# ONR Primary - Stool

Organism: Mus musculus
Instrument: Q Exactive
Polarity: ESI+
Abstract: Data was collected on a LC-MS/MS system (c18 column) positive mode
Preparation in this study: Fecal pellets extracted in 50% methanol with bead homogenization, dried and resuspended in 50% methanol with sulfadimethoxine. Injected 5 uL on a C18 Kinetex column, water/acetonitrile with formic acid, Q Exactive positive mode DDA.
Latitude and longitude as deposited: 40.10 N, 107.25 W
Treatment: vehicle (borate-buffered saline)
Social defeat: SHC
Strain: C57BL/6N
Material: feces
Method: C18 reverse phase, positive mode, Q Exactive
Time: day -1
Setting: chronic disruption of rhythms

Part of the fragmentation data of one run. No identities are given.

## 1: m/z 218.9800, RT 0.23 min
strong (>30%): 218.984
medium (5-30%): 190.989 200.973
weak (<5%): 84.081 84.960 134.999 147.014 153.010 159.051 162.994 172.978 182.962 191.990 201.974

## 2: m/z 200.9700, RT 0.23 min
strong (>30%): 190.989
medium (5-30%): 84.960 134.999 141.102 153.010 162.994 172.978 191.990 200.972
weak (<5%): 70.066

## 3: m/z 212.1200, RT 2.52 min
strong (>30%): 94.065 119.060 212.118
weak (<5%): 58.973

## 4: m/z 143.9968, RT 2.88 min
strong (>30%): 84.960 122.019
medium (5-30%): 89.039 97.008 102.970 117.033 120.024 120.981

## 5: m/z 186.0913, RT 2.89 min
strong (>30%): 186.091
medium (5-30%): 117.033 145.028 184.076
weak (<5%): 60.049 130.065 158.060 183.953

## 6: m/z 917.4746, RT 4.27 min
strong (>30%): 411.220 429.231 447.242 527.199
medium (5-30%): 91.911 355.264 356.267 373.275 374.278 393.210 509.185 585.490 607.199 741.037
weak (<5%): 119.119

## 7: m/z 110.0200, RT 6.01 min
strong (>30%): 87.004
medium (5-30%): 67.055 72.937 77.999 90.948 96.009

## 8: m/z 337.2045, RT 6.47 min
strong (>30%): 337.205
medium (5-30%): 319.194
weak (<5%): 51.531 87.276 95.147

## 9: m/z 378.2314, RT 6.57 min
strong (>30%): 319.195 337.205 355.216
medium (5-30%): 243.091 261.101 338.208

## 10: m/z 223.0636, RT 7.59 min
strong (>30%): 223.064
medium (5-30%): 58.922 79.033 134.969 159.863

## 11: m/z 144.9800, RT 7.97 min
strong (>30%): 121.966
medium (5-30%): 62.929 103.955

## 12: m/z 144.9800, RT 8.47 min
strong (>30%): 121.966
medium (5-30%): 62.929 103.956

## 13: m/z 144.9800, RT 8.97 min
strong (>30%): 121.966
medium (5-30%): 62.929 103.956

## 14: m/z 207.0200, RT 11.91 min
strong (>30%): 115.964 133.975
medium (5-30%): 165.114 165.991 184.002
weak (<5%): 124.087 148.087

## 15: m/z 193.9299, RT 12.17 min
strong (>30%): 58.066 135.044
medium (5-30%): 84.960 107.049 111.968 129.979 188.925
weak (<5%): 193.931
